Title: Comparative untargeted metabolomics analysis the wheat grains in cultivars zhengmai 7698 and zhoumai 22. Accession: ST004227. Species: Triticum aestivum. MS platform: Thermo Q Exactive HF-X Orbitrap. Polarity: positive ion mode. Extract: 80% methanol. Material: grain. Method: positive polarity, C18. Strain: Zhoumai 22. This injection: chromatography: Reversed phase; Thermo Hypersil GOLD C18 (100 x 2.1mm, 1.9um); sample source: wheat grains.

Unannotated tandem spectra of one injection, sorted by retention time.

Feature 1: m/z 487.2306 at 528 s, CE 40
mz | Height
62.9824 | 7
90.9771 | 48
118.9212 | 7
136.9310 | 61
142.9385 | 154
154.9419 | 59
172.9524 | 34
192.9578 | 12
210.9682 | 37
220.9340 | 18
228.9781 | 23
288.9213 | 25
300.9400 | 8
300.9809 | 19
319.1950 | 16
319.2269 | 6
337.2065 | 17
350.8921 | 33
367.2821 | 46
383.2758 | 13
407.2733 | 28
418.8793 | 8
455.1864 | 63
473.1973 | 118
474.2049 | 7
487.2308 | 999

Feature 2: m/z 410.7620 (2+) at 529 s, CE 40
mz | Height
67.0549 | 53
71.0736 | 70
81.0704 | 63
86.0969 | 479
95.0859 | 54
125.0000 | 146
163.0155 | 171
180.9570 | 43
184.0736 | 67
198.9683 | 46
270.6415 | 47
319.1942 | 999
320.1978 | 109
321.2097 | 182
337.2047 | 703
338.2080 | 78
339.2205 | 253
343.2219 | 97
351.2209 | 97
502.3288 | 729
503.3318 | 128
504.3437 | 239

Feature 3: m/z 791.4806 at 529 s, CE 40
mz | Height
124.9378 | 84
176.9932 | 60
195.0026 | 85
198.9744 | 999
216.9851 | 53
461.2014 | 51
791.4905 | 639

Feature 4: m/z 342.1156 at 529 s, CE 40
mz | Height
57.0706 | 6
58.0659 | 13
62.9824 | 15
90.9771 | 13
181.0506 | 14
212.0707 | 5
300.9799 | 19
342.1161 | 999

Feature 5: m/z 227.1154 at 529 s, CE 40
mz | Height
90.9770 | 999
158.9642 | 186

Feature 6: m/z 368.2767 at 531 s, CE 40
mz | Height
56.9655 | 6
90.9770 | 13
213.0794 | 6
214.9780 | 13
300.2302 | 42
337.2050 | 35
355.2147 | 54
368.2767 | 999

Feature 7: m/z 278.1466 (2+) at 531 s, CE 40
mz | Height
55.0550 | 117
67.0549 | 644
69.0705 | 188
79.0549 | 145
81.0704 | 944
83.0860 | 136
93.0703 | 252
95.0859 | 947
97.1017 | 73
105.0702 | 85
107.0859 | 255
109.1015 | 592
119.0856 | 105
121.1012 | 325
123.1169 | 321
131.0015 | 272
131.0856 | 123
133.1014 | 102
135.1168 | 249
137.1324 | 178
145.1012 | 112
147.0307 | 325
147.1167 | 115
149.0121 | 143
149.1326 | 214
151.1479 | 73
156.0359 | 266
159.1169 | 96
161.1324 | 105
163.1482 | 214
173.1326 | 133
177.1637 | 150
187.1486 | 113
243.2107 | 450
261.2212 | 983
278.1457 | 999

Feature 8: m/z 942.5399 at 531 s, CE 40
mz | Height
86.0969 | 255
146.9816 | 333
157.1605 | 121
189.1095 | 122
214.1579 | 157
300.9652 | 999
314.3581 | 138
623.4973 | 211
666.1102 | 136
709.8087 | 147
709.9278 | 275
738.6588 | 151
747.4993 | 260
806.5654 | 947

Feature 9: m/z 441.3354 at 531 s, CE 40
mz | Height
55.0549 | 224
57.0706 | 113
67.0549 | 418
69.0707 | 287
79.0549 | 151
81.0705 | 999
83.0859 | 159
91.0545 | 121
93.0703 | 294
95.0860 | 894
105.0699 | 145
107.0859 | 301
109.0651 | 143
109.1016 | 803
119.0855 | 229
121.0645 | 177
121.1012 | 195
123.1171 | 287
131.0856 | 146
133.1011 | 221
135.1167 | 132
137.1328 | 390
143.0853 | 107
145.1011 | 185
147.1169 | 198
149.1324 | 108
157.1015 | 153
159.1171 | 172
161.1325 | 113
171.0815 | 108
173.0966 | 158
214.1639 | 180
214.2040 | 330
313.2149 | 164
423.3278 | 262
441.3419 | 952

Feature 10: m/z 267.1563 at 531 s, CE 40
mz | Height
55.0547 | 18
56.9655 | 16
57.0706 | 16
67.0549 | 21
69.0704 | 18
81.0703 | 27
83.0860 | 14
95.0858 | 27
104.1070 | 20
109.1017 | 14
136.0616 | 37
184.0739 | 17
250.2242 | 25
267.1559 | 999

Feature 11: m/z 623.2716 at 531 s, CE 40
mz | Height
60.0161 | 49
138.9674 | 220
157.1360 | 64
166.9624 | 74
170.9938 | 156
180.9789 | 193
192.9796 | 55
206.9941 | 273
225.0049 | 68
300.9704 | 156
315.0357 | 858
333.0476 | 59
359.1850 | 93
401.1972 | 999
401.2529 | 83
413.1989 | 114
413.8870 | 64
441.8844 | 47
577.2657 | 895
578.2682 | 62

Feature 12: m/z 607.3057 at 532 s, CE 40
mz | Height
81.0705 | 42
214.2223 | 211
214.2482 | 467
231.9410 | 42
247.8990 | 42
300.9457 | 118
300.9858 | 66
504.7750 | 48
539.3186 | 999
540.3156 | 78

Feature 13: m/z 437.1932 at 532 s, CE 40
mz | Height
56.9655 | 30
300.9455 | 15
300.9855 | 13
317.1788 | 321
318.1814 | 22
335.1892 | 68
391.2153 | 54
437.1919 | 999

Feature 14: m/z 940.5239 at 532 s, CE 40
mz | Height
86.0972 | 351
99.9984 | 318
146.9821 | 645
300.9755 | 470
688.6724 | 365
804.5511 | 999
820.1755 | 335

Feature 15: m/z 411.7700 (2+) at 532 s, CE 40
mz | Height
67.0542 | 62
69.0705 | 42
71.0736 | 92
81.0705 | 69
86.0970 | 607
87.1002 | 41
95.0860 | 52
110.9756 | 45
125.0000 | 201
162.9467 | 43
163.0156 | 217
180.9574 | 69
181.0268 | 43
184.0734 | 86
198.9681 | 50
213.6862 | 109
319.1944 | 999
320.1978 | 319
321.2098 | 384
322.2137 | 59
337.2049 | 668
338.2084 | 221
339.2207 | 559
340.2238 | 98
351.2216 | 58
353.2369 | 48
502.3291 | 572
503.3322 | 311
504.3440 | 524
505.3472 | 136

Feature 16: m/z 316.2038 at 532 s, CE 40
mz | Height
56.9655 | 999
62.9824 | 292
71.9524 | 166
72.9603 | 124
80.0905 | 107
84.9599 | 193
88.0760 | 140
96.9840 | 595
97.9914 | 174
109.9918 | 962
114.9938 | 252
128.0017 | 791
142.0174 | 336
146.0119 | 313
159.0334 | 117
160.0276 | 154
170.0488 | 280
173.0500 | 128
184.0644 | 310
224.0953 | 234
226.1110 | 306
238.1105 | 304
271.1565 | 284
276.1267 | 239
278.1424 | 342
289.1671 | 384
300.9400 | 322
300.9819 | 665
314.1784 | 259

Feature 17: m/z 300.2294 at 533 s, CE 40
mz | Height
62.5007 | 11
300.2296 | 999

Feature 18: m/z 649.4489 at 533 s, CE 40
mz | Height
184.0734 | 13
184.9311 | 11
225.1839 | 13
269.8661 | 12
284.3182 | 12
289.0797 | 12
300.9391 | 31
300.9808 | 70
342.3981 | 14
590.5083 | 14
649.4507 | 999

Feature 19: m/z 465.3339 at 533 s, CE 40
mz | Height
64.9781 | 7
86.0972 | 12
90.9773 | 12
190.1011 | 7
300.9703 | 63
385.2908 | 100
447.1921 | 11
465.3399 | 999

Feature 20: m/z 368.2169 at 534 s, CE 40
mz | Height
90.9772 | 282
106.0499 | 53
213.8671 | 278
213.8936 | 142
300.1907 | 41
300.2298 | 999
300.9688 | 123
301.2337 | 106
337.2055 | 92
355.2158 | 92

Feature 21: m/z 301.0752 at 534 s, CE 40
mz | Height
213.8463 | 999
213.8727 | 713

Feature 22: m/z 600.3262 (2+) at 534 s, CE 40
mz | Height
89.0596 | 20
91.0541 | 17
93.0697 | 35
95.0860 | 81
96.0888 | 17
105.0698 | 25
107.0854 | 29
109.1008 | 27
111.0414 | 16
123.1162 | 16
155.0665 | 18
158.9956 | 27
199.0933 | 23
203.0071 | 24
214.0269 | 203
271.1514 | 18
287.1441 | 22
293.0536 | 16
300.9588 | 51
319.1928 | 20
337.2051 | 18
375.1966 | 22
415.2503 | 31
419.2198 | 24
435.2191 | 20
463.2477 | 22
497.1520 | 39
551.2998 | 19
555.2820 | 71
600.3207 | 999
639.3506 | 16
655.3419 | 16
727.3976 | 18
743.3970 | 17
1177.6716 | 93
1178.6584 | 50

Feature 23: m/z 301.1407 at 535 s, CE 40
mz | Height
300.2310 | 6
300.9722 | 19
301.0810 | 25
301.1438 | 107
301.2330 | 999

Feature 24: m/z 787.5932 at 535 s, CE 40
mz | Height
60.0814 | 47
86.0969 | 264
87.1001 | 82
124.9998 | 225
184.0733 | 999
185.0768 | 353
186.0777 | 259
214.8845 | 92

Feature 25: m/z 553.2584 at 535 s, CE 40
mz | Height
105.0702 | 487
199.0221 | 219
300.9663 | 937
377.2660 | 999
419.1838 | 516
419.2784 | 231

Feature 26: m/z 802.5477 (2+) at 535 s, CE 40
mz | Height
125.0001 | 233
135.1171 | 45
146.9814 | 149
162.9477 | 47
163.0155 | 258
180.9573 | 84
181.0264 | 57
184.0735 | 125
198.9686 | 65
217.5496 | 242
300.9720 | 55
319.1952 | 246
337.2046 | 130
443.2551 | 74
502.3293 | 771
503.3340 | 282
504.3435 | 249
599.5031 | 70
601.5173 | 75
619.4698 | 70
661.4236 | 97
661.9217 | 121
662.4286 | 230
662.9310 | 63
663.4370 | 66
743.4600 | 128
802.5441 | 999
820.5082 | 86
822.5255 | 83
944.5129 | 59
945.5010 | 50
946.5239 | 46
1100.7561 | 73
1101.7666 | 141
1102.7747 | 215
1103.7693 | 134

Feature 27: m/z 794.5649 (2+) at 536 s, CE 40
mz | Height
198.9745 | 543
484.3243 | 999

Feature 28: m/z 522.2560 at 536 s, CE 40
mz | Height
62.9816 | 66
86.0958 | 162
87.1002 | 48
124.9376 | 377
124.9999 | 142
142.9480 | 56
167.9797 | 425
184.0734 | 674
185.0769 | 266
185.9904 | 74
186.0778 | 191
213.7733 | 100
461.2035 | 981
462.2055 | 41
522.2569 | 999

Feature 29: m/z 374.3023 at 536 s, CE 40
mz | Height
73.0472 | 11
91.0577 | 9
123.0441 | 35
124.0473 | 14
214.8970 | 44
214.9337 | 19
214.9765 | 10
286.1777 | 12
300.9490 | 16
301.8375 | 10
314.1972 | 21
342.1954 | 20
343.2228 | 19
360.0262 | 17
361.0287 | 11
374.3033 | 999

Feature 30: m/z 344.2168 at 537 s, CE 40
mz | Height
90.9771 | 999
214.0572 | 116
214.0832 | 49
276.2298 | 437
300.9553 | 40

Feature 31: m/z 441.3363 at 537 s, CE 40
mz | Height
55.0549 | 126
67.0549 | 353
69.0705 | 270
79.0548 | 120
81.0704 | 876
93.0702 | 245
95.0860 | 775
97.0652 | 133
105.0699 | 192
107.0857 | 290
109.0651 | 158
109.1014 | 515
119.0853 | 146
121.0646 | 110
121.1012 | 189
123.1165 | 182
131.0857 | 97
133.1007 | 180
135.0803 | 96
135.1164 | 210
137.0594 | 97
137.1327 | 293
145.1012 | 204
147.1165 | 133
149.0967 | 95
159.1171 | 165
161.1328 | 102
163.1479 | 94
171.0800 | 110
173.0963 | 120
300.9499 | 123
313.2137 | 96
321.1707 | 378
409.1832 | 102
423.3263 | 315
441.3414 | 999

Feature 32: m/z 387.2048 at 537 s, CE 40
mz | Height
56.9655 | 216
112.9911 | 63
131.0015 | 46
267.1629 | 216
285.1733 | 999
286.1763 | 57
299.1885 | 55
303.1840 | 475
341.1994 | 252
359.2103 | 50
387.2044 | 327

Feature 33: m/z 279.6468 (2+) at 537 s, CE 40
mz | Height
56.9655 | 117
67.0549 | 132
69.0705 | 48
81.0704 | 165
82.0738 | 62
86.0969 | 272
93.0702 | 52
95.0859 | 170
96.0892 | 63
104.1072 | 195
109.1015 | 76
110.1046 | 48
112.9912 | 115
120.5190 | 53
123.1169 | 47
125.0000 | 232
129.5243 | 348
138.5295 | 149
148.5320 | 178
149.0234 | 56
157.5374 | 255
180.9572 | 66
181.0260 | 96
184.0734 | 344
201.0467 | 58
214.6861 | 89
240.0994 | 484
241.1034 | 50
244.2142 | 81
262.2247 | 187
270.6415 | 122
279.6469 | 999
319.1942 | 508
320.1977 | 86
337.2045 | 299
338.2090 | 52

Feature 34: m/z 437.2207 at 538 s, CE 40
mz | Height
56.9655 | 88
317.1783 | 999
318.1818 | 83
335.1891 | 168
391.2150 | 182

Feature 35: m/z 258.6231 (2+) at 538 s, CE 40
mz | Height
59.0319 | 216
61.0112 | 67
62.0608 | 107
73.0474 | 188
75.0266 | 142
77.0424 | 125
91.0579 | 184
93.0371 | 133
104.1072 | 139
105.0732 | 121
118.9208 | 54
119.0890 | 55
136.9310 | 555
154.9416 | 526
172.9525 | 250
192.9576 | 92
210.9680 | 294
215.2629 | 136
227.0526 | 108
227.2195 | 46
228.9784 | 177
245.2297 | 423
319.1945 | 312
320.1969 | 48
337.2046 | 189
399.1608 | 48
455.1867 | 469
456.1898 | 85
473.1971 | 999
474.2004 | 210
487.2117 | 79

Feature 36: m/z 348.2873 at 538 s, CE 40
mz | Height
56.9656 | 41
149.0124 | 17
300.9478 | 21
316.1953 | 15
317.1785 | 341
334.2049 | 33
335.1892 | 83
348.2881 | 999

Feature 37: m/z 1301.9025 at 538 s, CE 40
mz | Height
98.9845 | 41
124.9999 | 198
184.0733 | 999
520.3399 | 114
782.5684 | 212
1301.9048 | 75

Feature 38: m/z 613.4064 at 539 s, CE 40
mz | Height
67.0543 | 8
78.0815 | 7
191.9763 | 6
205.0814 | 7
266.8254 | 7
300.9484 | 41
300.9899 | 16
308.8407 | 7
359.9529 | 8
613.4072 | 999

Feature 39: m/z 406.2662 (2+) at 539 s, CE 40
mz | Height
56.9655 | 73
86.0969 | 156
104.1073 | 82
112.9915 | 44
120.5195 | 41
125.0001 | 117
129.5246 | 160
138.5298 | 41
148.5320 | 98
157.5373 | 166
181.0260 | 65
184.0735 | 166
214.5149 | 48
240.0995 | 269
270.6407 | 48
276.2296 | 407
279.6470 | 999
280.1486 | 286
319.1941 | 273
320.1970 | 46
333.1518 | 42
337.2052 | 201

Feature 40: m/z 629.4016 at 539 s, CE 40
mz | Height
69.9306 | 26
417.2253 | 66
569.3444 | 563
570.3492 | 31
629.4019 | 999
